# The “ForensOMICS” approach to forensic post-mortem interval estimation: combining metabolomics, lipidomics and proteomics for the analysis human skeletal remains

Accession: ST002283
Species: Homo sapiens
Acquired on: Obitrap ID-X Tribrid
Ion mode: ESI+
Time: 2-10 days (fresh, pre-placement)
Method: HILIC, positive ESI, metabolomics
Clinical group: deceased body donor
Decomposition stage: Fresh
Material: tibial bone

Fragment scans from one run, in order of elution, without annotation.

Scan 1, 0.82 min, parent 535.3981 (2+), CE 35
(124.2559 24)
(133.0851 74)
(149.9927 25)
(161.1163 22)
(173.4549 84)
(173.4656 100)
(177.1112 44)
(189.6892 23)
(246.4351 25)
(275.4517 26)
(439.2441 27)
(441.5645 29)
(466.5983 33)
(959.4079 32)

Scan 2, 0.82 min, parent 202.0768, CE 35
(62.9007 3)
(73.0063 3)
(163.1339 3)
(171.8860 3)
(189.9110 3)
(202.0769 100)

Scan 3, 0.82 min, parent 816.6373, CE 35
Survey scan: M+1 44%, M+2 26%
(89.0593 100)
(91.9792 33)
(95.9862 32)
(132.0679 44)
(286.0783 62)
(345.6987 64)
(512.8517 61)
(590.1287 75)

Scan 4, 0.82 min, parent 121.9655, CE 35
(94.0647 100)
(103.0640 54)

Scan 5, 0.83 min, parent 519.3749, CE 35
(88.1228 52)
(89.0593 100)
(142.0961 51)
(250.8437 56)
(269.2913 61)

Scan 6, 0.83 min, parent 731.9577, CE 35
(87.0440 23)
(89.0598 98)
(133.0862 100)
(139.9984 17)
(177.1119 34)
(221.1383 18)
(323.1398 19)
(430.2863 17)
(437.2843 19)
(489.1248 18)
(687.5928 16)

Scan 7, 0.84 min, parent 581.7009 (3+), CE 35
(142.4488 10)
(173.4487 13)
(173.4555 62)
(173.4647 100)
(177.1111 27)
(178.3076 12)
(221.1379 13)
(230.6322 14)
(291.4113 16)
(364.5402 13)
(512.5788 14)

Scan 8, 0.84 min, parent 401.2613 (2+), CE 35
(89.0593 58)
(133.0852 100)
(147.3388 66)
(147.3478 62)
(147.3579 83)
(147.3688 45)
(147.3772 43)
(173.4565 47)
(173.4636 71)
(211.5345 43)
(277.2248 49)
(411.4271 46)
(668.9082 58)
(784.4789 50)

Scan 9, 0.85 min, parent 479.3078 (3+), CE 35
(133.0853 20)
(173.4621 100)
(177.1115 22)
(188.9469 10)
(189.2014 11)
(230.5289 11)
(255.1630 11)
(257.4807 13)
(281.4258 14)
(507.5436 11)
(560.5710 10)
(694.2901 12)
(737.1539 13)
(1097.2598 13)

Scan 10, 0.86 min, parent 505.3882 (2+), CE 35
(133.0851 100)
(173.4572 88)
(173.4666 37)
(177.1112 60)
(196.9800 16)
(221.1375 45)
(274.4564 16)
(362.2220 40)
(362.7224 28)
(547.3322 16)
(564.1772 17)
(756.6836 18)
(793.0311 16)
(837.3195 16)

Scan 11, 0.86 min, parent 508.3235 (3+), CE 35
(133.0852 66)
(147.3433 26)
(147.3509 43)
(147.3606 36)
(147.3781 26)
(173.4605 52)
(177.1114 35)
(221.1376 29)
(225.8746 21)
(239.1488 28)
(265.1630 24)
(370.5442 21)
(491.4286 100)
(1042.5044 24)

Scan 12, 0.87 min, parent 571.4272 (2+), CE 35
(133.0852 53)
(151.2773 10)
(173.4603 100)
(177.1112 29)
(221.1367 18)
(221.6389 13)
(265.6286 12)
(349.9408 11)
(359.3967 14)
(463.2922 12)
(471.3350 12)
(518.7310 13)
(563.4102 11)
(806.8224 13)

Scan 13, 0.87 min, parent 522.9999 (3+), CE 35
(133.0852 50)
(173.4581 100)
(173.4671 20)
(177.1112 39)
(192.2106 13)
(221.1375 14)
(243.1507 23)
(350.9090 14)
(663.4681 14)
(701.2268 15)
(838.1372 14)
(917.5710 14)
(932.2289 15)
(1027.8048 17)

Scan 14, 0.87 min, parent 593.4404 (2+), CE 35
(133.0852 100)
(147.3359 34)
(147.3447 41)
(147.3548 54)
(147.3640 55)
(147.3723 51)
(169.4408 34)
(173.4575 40)
(173.4642 45)
(177.1114 73)
(189.9829 30)
(246.3354 35)
(276.6367 37)
(470.1062 37)

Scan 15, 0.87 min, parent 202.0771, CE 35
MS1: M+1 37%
(53.9218 4)
(60.9071 3)
(62.0595 4)
(76.9478 3)
(105.9828 3)
(133.0879 3)
(150.8124 4)
(173.8972 3)
(202.0769 100)

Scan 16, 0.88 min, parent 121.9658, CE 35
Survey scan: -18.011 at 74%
(52.9869 83)
(64.0033 92)
(77.9687 87)
(113.0472 85)
(120.1396 100)

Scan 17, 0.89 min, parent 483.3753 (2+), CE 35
(133.0853 43)
(162.9684 13)
(173.4551 44)
(173.4645 100)
(177.1115 25)
(221.1357 14)
(255.6518 12)
(270.0176 14)
(271.2395 13)
(283.1725 22)
(284.1782 18)
(531.6083 16)
(593.8923 14)
(846.6896 17)

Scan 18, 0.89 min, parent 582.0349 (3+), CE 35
(173.4580 73)
(173.4654 41)
(177.1111 100)
(221.1369 48)
(227.2961 39)
(291.5949 42)
(353.0013 41)
(389.2930 40)
(489.8273 45)
(543.4543 36)
(565.2890 37)
(705.2241 46)
(877.5173 37)
(981.7395 41)

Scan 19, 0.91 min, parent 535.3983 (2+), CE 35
(133.0851 47)
(157.5682 20)
(168.4682 17)
(170.4847 16)
(173.4556 75)
(173.4650 100)
(221.1363 17)
(265.2426 19)
(273.8755 21)
(357.4456 17)
(415.9439 19)
(426.7951 20)
(427.7887 21)
(859.4020 22)

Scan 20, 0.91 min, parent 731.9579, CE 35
(87.0441 31)
(89.0598 100)
(93.0381 14)
(133.0862 81)
(177.1124 30)
(309.1919 18)
(313.2317 17)

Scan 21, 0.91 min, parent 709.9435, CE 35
(87.0441 47)
(89.0598 100)
(133.0862 83)
(161.0393 14)
(177.1126 47)
(182.0955 15)
(191.9250 14)
(221.1385 17)
(411.1695 17)
(439.8107 17)
(496.2696 36)
(601.8369 16)
(664.4586 30)

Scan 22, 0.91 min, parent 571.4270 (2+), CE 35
(133.0851 100)
(173.4571 83)
(173.4666 37)
(177.1111 64)
(283.1735 21)
(397.2421 20)
(402.6907 18)
(428.7617 23)
(563.4162 38)
(563.9156 22)
(662.3538 18)
(844.4524 18)
(861.6645 20)
(895.7191 19)

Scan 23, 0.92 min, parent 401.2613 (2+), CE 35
(89.0591 100)
(133.0852 100)
(156.2943 44)
(171.8532 42)
(173.4567 88)
(173.4647 93)
(185.3994 55)
(195.6389 44)
(204.1587 45)
(304.7953 47)
(338.9383 56)
(449.1239 55)
(542.4767 59)
(717.6959 59)

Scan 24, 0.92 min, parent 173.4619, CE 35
(70.3454 34)
(72.1230 34)
(105.0170 36)
(110.3187 37)
(118.7549 36)
(173.4643 100)

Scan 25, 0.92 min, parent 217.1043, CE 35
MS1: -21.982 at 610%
(62.3886 21)
(64.7829 21)
(64.7850 23)
(72.2915 21)
(76.5070 24)
(147.3347 23)
(147.3421 27)
(147.3530 27)
(147.3628 32)
(147.3729 31)
(147.3808 21)
(164.0459 20)
(173.4594 45)
(217.1041 100)

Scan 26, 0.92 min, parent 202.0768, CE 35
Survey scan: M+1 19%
(52.1114 3)
(53.3314 4)
(54.6175 3)
(55.8573 4)
(78.2455 4)
(115.7797 4)
(129.8372 3)
(154.4604 4)
(173.4568 10)
(173.4650 8)
(202.0768 100)

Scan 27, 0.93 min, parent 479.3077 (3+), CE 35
(133.0853 100)
(147.3460 53)
(147.3548 85)
(147.3638 97)
(147.3732 70)
(173.4644 53)
(221.1370 70)
(255.3501 48)
(259.8629 56)
(378.4128 47)
(409.3260 48)
(697.7849 55)
(850.6342 48)
(1195.4935 56)

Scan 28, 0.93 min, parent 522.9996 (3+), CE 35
(133.0851 55)
(173.4590 100)
(177.1110 22)
(218.8233 11)
(221.1376 27)
(228.7074 13)
(243.1500 13)
(569.1971 12)
(660.4257 12)
(796.8470 11)
(889.3315 12)
(1170.4047 13)
(1211.0221 12)
(1376.2195 14)

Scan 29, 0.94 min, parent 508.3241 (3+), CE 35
(133.0851 100)
(173.4581 34)
(177.1112 93)
(221.1375 36)
(350.8014 22)
(390.2980 21)
(420.6627 22)
(491.4294 100)
(697.3226 25)
(714.7727 22)
(736.9130 21)
(885.6158 23)
(969.5369 23)
(1297.9319 27)

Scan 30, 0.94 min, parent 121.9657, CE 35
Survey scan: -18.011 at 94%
(93.0567 96)
(94.0650 100)
(111.8650 97)

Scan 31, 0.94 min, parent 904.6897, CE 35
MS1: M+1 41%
(115.1393 63)
(133.0853 100)
(140.1219 62)
(223.8061 78)
(237.2389 83)
(242.9603 82)
(265.7224 94)

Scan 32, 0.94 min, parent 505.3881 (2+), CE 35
(133.0852 100)
(161.7182 10)
(173.1147 11)
(173.4561 79)
(173.4658 73)
(177.1115 27)
(196.7664 10)
(199.1246 20)
(221.1380 26)
(362.2222 21)
(362.7235 16)
(547.3293 14)
(608.3848 13)
(742.0994 15)

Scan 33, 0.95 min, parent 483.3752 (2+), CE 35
(133.0850 27)
(151.3953 6)
(157.1433 6)
(170.0579 6)
(173.4587 100)
(173.4679 12)
(177.1109 20)
(184.0822 6)
(221.1371 11)
(222.0379 7)
(245.6174 8)
(283.1737 8)
(340.2093 9)
(436.7728 8)

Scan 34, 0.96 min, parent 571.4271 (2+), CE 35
(133.0851 77)
(134.0889 11)
(173.4606 100)
(177.1110 22)
(221.1373 17)
(239.8560 12)
(243.1501 12)
(345.1626 13)
(540.8334 13)
(563.9155 13)
(779.9138 12)
(1110.1965 14)
(1122.0435 13)
(1128.6292 14)

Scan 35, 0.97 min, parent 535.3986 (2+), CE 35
(133.0851 43)
(173.4548 33)
(173.4640 100)
(177.1115 20)
(191.8679 15)
(209.2496 14)
(292.7367 15)
(306.1487 14)
(312.6512 13)
(389.3788 16)
(392.1020 15)
(531.4662 16)
(571.1304 19)
(649.9621 17)

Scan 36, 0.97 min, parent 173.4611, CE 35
(51.8147 36)
(56.0213 44)
(58.3829 43)
(63.1759 39)
(66.3595 41)
(74.2849 37)
(97.7026 36)
(104.6133 46)
(111.8732 50)
(130.3734 45)
(145.2383 44)
(173.4577 100)

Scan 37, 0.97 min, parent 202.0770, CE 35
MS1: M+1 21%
(52.5119 3)
(62.1917 3)
(67.6069 3)
(85.6076 3)
(89.1354 3)
(170.8981 3)
(173.4607 15)
(202.0768 100)

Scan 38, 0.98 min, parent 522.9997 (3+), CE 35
(133.0852 57)
(170.7699 10)
(173.4616 100)
(176.0146 9)
(177.1111 28)
(199.1243 21)
(218.5430 9)
(225.9899 10)
(372.5282 13)
(624.6954 12)
(663.1949 12)

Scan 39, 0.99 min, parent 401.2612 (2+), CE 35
(89.0591 77)
(98.0338 26)
(99.7193 31)
(107.8218 33)
(133.0851 77)
(139.8431 40)
(173.4596 100)
(177.1109 42)
(198.1998 45)
(207.3644 42)
(230.1165 53)
(370.4300 53)
(579.0408 50)

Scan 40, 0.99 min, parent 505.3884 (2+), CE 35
(133.0851 100)
(171.4069 16)
(173.4617 32)
(177.1113 53)
(199.1244 22)
(221.1373 29)
(225.5242 16)
(349.8583 17)
(362.2209 72)
(362.7241 24)
(370.9640 17)
(503.3050 19)
(591.3582 29)
(598.5808 17)

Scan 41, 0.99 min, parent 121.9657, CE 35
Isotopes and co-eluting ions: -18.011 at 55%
(60.9396 79)
(63.8916 64)
(77.0884 77)
(80.0490 100)

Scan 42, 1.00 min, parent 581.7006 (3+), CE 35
(173.4556 74)
(173.4654 100)
(177.1115 43)
(193.7323 22)
(213.7863 24)
(217.4272 21)
(221.1373 26)
(236.6233 26)
(288.4453 20)
(446.0077 24)
(552.7542 22)
(675.2605 26)
(914.9751 25)
(1555.9181 24)

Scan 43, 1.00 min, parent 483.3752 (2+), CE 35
(129.9874 27)
(133.0851 100)
(153.1332 30)
(173.4555 26)
(173.4633 83)
(177.1114 33)
(210.9069 27)
(232.6974 27)
(280.8677 31)
(283.1730 35)
(284.1769 41)
(300.6060 38)
(307.2430 33)
(338.6984 33)

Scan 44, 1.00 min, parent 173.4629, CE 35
(52.4794 10)
(62.7601 11)
(82.7601 11)
(85.2782 11)
(100.6460 11)
(100.8843 10)
(111.2803 10)
(162.9618 11)
(173.4609 100)

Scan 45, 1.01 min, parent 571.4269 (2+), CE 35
(117.0901 14)
(133.0852 100)
(134.0882 20)
(173.4577 55)
(177.1115 36)
(178.1146 13)
(221.1373 18)
(243.1495 13)
(428.7609 31)
(497.2841 14)
(596.0179 14)
(698.6713 14)
(1080.3430 16)
(1119.0057 15)

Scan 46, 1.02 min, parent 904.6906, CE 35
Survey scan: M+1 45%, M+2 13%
(97.9859 33)
(114.1273 40)
(133.0852 100)
(151.9916 46)
(152.1101 53)
(196.0066 68)
(321.0183 64)
(359.4018 65)
(603.1116 75)
(713.7548 80)
(844.7267 66)

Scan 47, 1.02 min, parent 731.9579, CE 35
(86.0497 13)
(87.0441 26)
(89.0598 100)
(117.1002 14)
(133.0862 82)
(177.1125 21)
(179.2004 14)
(197.9781 16)
(253.9790 14)
(275.1482 16)
(461.7712 16)
(581.9480 17)
(619.7897 16)

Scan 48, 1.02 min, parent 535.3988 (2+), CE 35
(133.0851 27)
(173.4626 100)
(230.1522 9)
(269.1404 11)
(277.6547 11)
(314.3137 9)
(332.6405 10)
(335.9407 10)
(371.3985 10)
(510.9648 13)
(623.9427 10)
(639.5842 11)
(680.5526 11)
(699.1505 11)

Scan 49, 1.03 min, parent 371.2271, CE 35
(89.0591 100)
(104.8978 44)
(133.0852 62)
(147.8346 45)
(217.1677 45)
(268.2632 51)
(293.7314 48)
(320.1399 43)

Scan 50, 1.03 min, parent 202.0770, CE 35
(53.9616 3)
(73.0742 3)
(119.9543 3)
(157.0741 3)
(202.0768 100)

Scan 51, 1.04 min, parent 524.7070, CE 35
(79.4893 14)
(89.0592 100)
(90.5779 18)
(98.9467 16)
(108.8249 14)
(133.0853 58)
(147.3407 19)
(147.3508 29)
(147.3595 31)
(147.3693 21)
(147.3800 21)
(173.4575 24)
(173.4647 26)
(288.6135 18)

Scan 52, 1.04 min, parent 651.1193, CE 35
(89.0592 100)
(99.9144 41)
(133.0850 82)
(198.1350 46)
(231.0228 48)
(290.1935 46)
(327.1996 52)
(472.2253 48)
(529.9448 51)

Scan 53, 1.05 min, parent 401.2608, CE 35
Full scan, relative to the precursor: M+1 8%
(75.0954 28)
(89.0592 100)
(96.8593 34)
(122.0155 30)
(177.1113 35)
(291.8748 33)
(335.3209 35)
(384.0759 36)

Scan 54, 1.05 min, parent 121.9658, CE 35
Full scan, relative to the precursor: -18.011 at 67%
(59.0061 60)
(62.0100 64)
(73.9869 66)
(94.0647 100)
(106.9094 85)

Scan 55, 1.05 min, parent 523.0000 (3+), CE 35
(133.0853 47)
(136.5552 10)
(148.6805 11)
(157.7739 13)
(173.4585 100)
(177.1119 26)
(221.1374 19)
(236.9229 13)
(250.7890 12)
(721.5322 16)
(989.8232 15)
(1081.9471 15)
(1312.1958 15)

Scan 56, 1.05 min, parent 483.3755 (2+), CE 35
(124.4092 9)
(131.2725 9)
(133.0851 30)
(146.6211 12)
(147.8080 10)
(153.5519 10)
(155.5484 9)
(173.4603 100)
(177.1110 15)
(221.1370 13)
(242.5848 11)
(340.2080 14)
(550.5825 10)
(853.9646 13)

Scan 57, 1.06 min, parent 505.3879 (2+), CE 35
(102.0671 9)
(117.0902 10)
(133.0851 61)
(159.2740 10)
(173.4607 100)
(177.1111 41)
(205.7436 9)
(221.1369 19)
(242.0726 9)
(260.5295 9)
(362.2205 26)
(362.7227 16)
(374.2740 9)
(442.0802 10)

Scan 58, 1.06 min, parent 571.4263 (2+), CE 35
(117.0905 13)
(133.0852 100)
(134.0885 16)
(173.4566 61)
(173.4662 41)
(177.1114 39)
(197.6745 10)
(257.6169 11)
(264.9890 11)
(428.6946 12)
(563.4130 13)
(653.4199 14)
(680.4206 11)
(838.3309 12)

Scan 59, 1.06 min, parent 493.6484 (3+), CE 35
(133.0852 76)
(173.4549 43)
(173.4644 100)
(176.3629 14)
(177.1109 40)
(218.4059 15)
(221.1373 36)
(272.9205 15)
(318.7899 21)
(418.2492 14)
(471.7909 26)
(643.5462 15)
(720.1746 14)
(736.6155 17)

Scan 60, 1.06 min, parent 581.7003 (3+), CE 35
(173.4592 100)
(182.6000 52)
(231.4238 66)
(251.7063 71)
(295.3272 68)
(369.0880 72)
(508.9478 75)
(570.6813 73)
(609.5077 61)
(617.6174 65)
(683.5000 75)
(702.4854 66)
(825.6292 64)
(1257.7313 78)

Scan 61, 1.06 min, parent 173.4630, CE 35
(59.6294 56)
(63.5547 42)
(73.3415 51)
(122.9388 47)
(147.3343 62)
(147.3419 63)
(147.3508 76)
(147.3613 94)
(147.3706 86)
(147.3795 54)
(159.0375 48)
(173.4595 100)

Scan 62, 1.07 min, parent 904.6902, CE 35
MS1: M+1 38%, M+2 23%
(117.1546 62)
(130.0995 64)
(134.8502 59)
(384.2605 84)
(442.1987 82)
(494.6996 88)
(670.3262 100)
(805.7725 85)
(808.9471 91)

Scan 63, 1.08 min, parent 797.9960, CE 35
(89.0591 100)
(133.0854 91)
(141.9985 44)
(164.8326 43)
(200.9366 60)
(224.2661 46)
(244.2084 56)
(295.1534 60)
(364.9448 56)
(397.1100 57)

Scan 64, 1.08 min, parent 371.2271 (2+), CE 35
(147.3343 54)
(147.3440 56)
(147.3532 85)
(147.3621 100)
(147.3706 79)
(147.3798 66)
(173.4568 97)
(173.4645 85)
(246.7954 56)
(268.2621 93)
(283.1412 54)
(287.8759 59)
(355.0690 78)
(706.2147 61)

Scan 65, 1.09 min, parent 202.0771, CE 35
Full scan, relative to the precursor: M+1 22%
(83.1151 3)
(114.9246 3)
(141.1504 3)
(165.1504 3)
(187.8810 3)
(202.0768 100)

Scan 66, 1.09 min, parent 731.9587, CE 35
(87.0440 42)
(89.0597 100)
(133.0861 79)
(184.1324 21)
(221.1396 22)
(336.6588 21)
(405.9123 22)
(433.3099 19)
(459.9066 21)
(465.0207 21)
(484.9640 21)
(503.9468 20)
(622.5639 28)
(702.9159 27)

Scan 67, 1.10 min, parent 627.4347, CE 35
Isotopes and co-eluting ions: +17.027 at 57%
(83.1125 42)
(87.0431 50)
(89.0593 100)
(90.0322 45)
(133.0854 65)
(243.8903 42)

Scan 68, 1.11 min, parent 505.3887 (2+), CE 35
(113.4676 13)
(133.0852 100)
(156.6858 13)
(173.4578 100)
(173.4669 29)
(177.0385 12)
(177.1113 44)
(190.7608 13)
(221.1384 23)
(345.7231 13)
(362.2210 31)
(377.5323 14)
(591.3568 17)
(647.5570 15)

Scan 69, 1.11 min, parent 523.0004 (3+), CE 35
(133.0852 39)
(173.4549 24)
(173.4636 100)
(177.1109 34)
(221.1375 25)
(265.1636 13)
(289.3313 12)
(305.2701 14)
(312.3639 12)
(321.1381 13)
(474.5952 12)
(607.9410 14)
(670.3961 14)
(897.3260 13)

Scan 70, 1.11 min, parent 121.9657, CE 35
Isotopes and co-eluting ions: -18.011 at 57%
(67.9420 69)
(78.9088 76)
(94.0648 100)

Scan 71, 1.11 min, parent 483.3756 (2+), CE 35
(133.0852 100)
(147.3383 31)
(147.3475 50)
(147.3571 48)
(147.3666 42)
(147.4037 32)
(173.4613 67)
(177.1114 52)
(221.1375 27)
(283.1734 39)
(285.3377 26)
(289.5756 30)
(329.7321 26)
(385.6842 31)

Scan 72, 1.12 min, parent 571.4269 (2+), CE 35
(133.0853 100)
(170.6181 16)
(173.4552 36)
(173.4646 89)
(177.1112 80)
(177.6128 16)
(221.1373 44)
(312.9115 17)
(322.1218 19)
(368.8668 19)
(372.4509 19)
(396.1678 16)
(428.2602 17)
(428.7610 22)

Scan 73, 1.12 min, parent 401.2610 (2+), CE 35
(89.0591 21)
(133.0849 12)
(173.4548 30)
(173.4640 100)
(182.8505 11)
(212.9807 13)
(217.9163 13)
(218.2284 12)
(226.6866 12)
(279.5283 12)
(282.3469 12)
(441.4757 13)
(506.6871 13)
(575.3349 13)

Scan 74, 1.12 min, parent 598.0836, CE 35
(80.0776 25)
(87.0437 51)
(89.0592 100)
(107.8956 27)
(118.0811 28)
(133.0851 74)
(240.2215 27)
(371.0645 32)
(373.1338 27)
(424.8563 28)
(543.6621 32)

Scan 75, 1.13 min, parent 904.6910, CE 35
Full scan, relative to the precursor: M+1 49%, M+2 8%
(100.9492 51)
(133.0853 72)
(150.8212 63)
(228.1689 73)
(239.0639 80)
(247.0888 82)
(262.7346 100)
(301.8179 84)
(369.0051 86)
(371.9114 95)

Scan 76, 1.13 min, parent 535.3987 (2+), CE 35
(133.0851 36)
(154.1384 16)
(173.4548 35)
(173.4642 100)
(180.4458 16)
(182.9574 16)
(221.1381 23)
(229.9837 18)
(371.0465 19)
(406.7484 22)
(546.7814 17)
(612.1464 20)
(635.5224 17)
(637.5317 17)

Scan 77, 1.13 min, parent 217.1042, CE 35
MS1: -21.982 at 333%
(84.9724 20)
(142.0201 23)
(144.8825 19)
(155.0697 25)
(217.1037 100)

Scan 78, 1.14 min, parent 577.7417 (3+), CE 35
(149.9784 13)
(173.4575 100)
(173.4667 33)
(177.1115 20)
(221.1378 25)
(506.3264 14)
(649.4786 13)
(796.7509 14)
(829.0939 14)
(922.7825 14)
(1030.7400 18)
(1474.2415 16)
(1491.3646 16)
(1520.1339 14)

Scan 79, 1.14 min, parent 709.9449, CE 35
(87.0439 28)
(89.0598 100)
(133.0862 70)
(177.1126 55)
(192.1070 19)
(221.1390 31)
(238.9426 17)
(440.2100 17)
(453.7824 17)
(664.4598 22)

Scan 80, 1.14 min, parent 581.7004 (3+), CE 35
(147.3472 82)
(147.3546 96)
(147.3631 100)
(147.3704 57)
(155.3805 52)
(169.9080 52)
(173.4580 86)
(177.1111 77)
(237.1997 50)
(537.5301 65)
(702.7084 65)
(1089.6301 62)
(1285.8362 55)
(1297.8904 55)

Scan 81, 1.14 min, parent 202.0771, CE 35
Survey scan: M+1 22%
(76.0651 3)
(149.1468 4)
(165.1252 3)
(202.0769 100)

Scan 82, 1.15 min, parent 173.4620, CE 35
(79.0269 89)
(119.9241 94)
(163.0311 100)

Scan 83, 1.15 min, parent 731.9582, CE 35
(87.0440 27)
(89.0598 100)
(98.0332 14)
(133.0862 80)
(133.8415 17)
(139.9284 16)
(177.1125 23)
(185.9464 16)
(199.1249 17)
(254.0123 17)
(705.2119 14)

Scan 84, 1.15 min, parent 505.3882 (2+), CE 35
(133.0852 100)
(173.4557 55)
(173.4653 66)
(177.1112 44)
(199.1241 23)
(206.1142 12)
(213.6028 12)
(221.1370 23)
(243.1515 12)
(278.0049 13)
(309.1953 12)
(362.2211 33)
(407.5932 14)
(597.5036 13)

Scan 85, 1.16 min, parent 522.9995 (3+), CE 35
(133.0852 29)
(152.6436 7)
(170.9068 7)
(173.4607 100)
(177.1113 12)
(205.7337 7)
(225.3605 8)
(237.0647 7)
(298.6755 8)
(457.6521 10)
(490.7005 9)
(987.3627 8)
(1488.6267 9)
(1555.2599 9)

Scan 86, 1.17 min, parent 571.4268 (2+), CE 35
(133.0852 100)
(173.4603 26)
(177.1114 35)
(191.0273 11)
(221.1380 15)
(255.6130 13)
(341.3416 16)
(428.7652 13)
(526.7833 13)
(756.5872 14)
(1012.6714 15)
(1019.7225 16)
(1095.9585 15)
(1136.9359 16)

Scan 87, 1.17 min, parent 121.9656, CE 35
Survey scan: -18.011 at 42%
(56.9591 81)
(63.9281 84)
(80.0490 100)
(88.0428 77)

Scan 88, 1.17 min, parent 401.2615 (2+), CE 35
(89.0591 30)
(164.6487 18)
(173.4554 43)
(173.4644 100)
(259.9262 23)
(263.9099 20)
(415.6262 22)
(486.2326 22)
(570.3084 20)
(574.1631 21)
(589.0179 24)
(600.2668 22)
(712.6888 21)
(776.8002 23)

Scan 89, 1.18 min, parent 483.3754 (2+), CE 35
(133.0852 72)
(173.4567 100)
(173.4658 54)
(177.1113 58)
(214.5040 26)
(225.4168 23)
(283.1736 27)
(284.1762 29)
(312.2957 25)
(339.7659 25)
(340.2077 30)
(481.5627 30)
(505.9337 25)
(725.6405 26)

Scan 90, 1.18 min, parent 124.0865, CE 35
(112.0389 34)
(124.0863 100)

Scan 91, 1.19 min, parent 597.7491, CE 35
(81.9486 30)
(89.0591 100)
(90.9708 29)
(133.0850 84)
(177.1111 38)
(209.7589 31)
(243.0019 31)
(405.8987 33)
(519.2275 34)
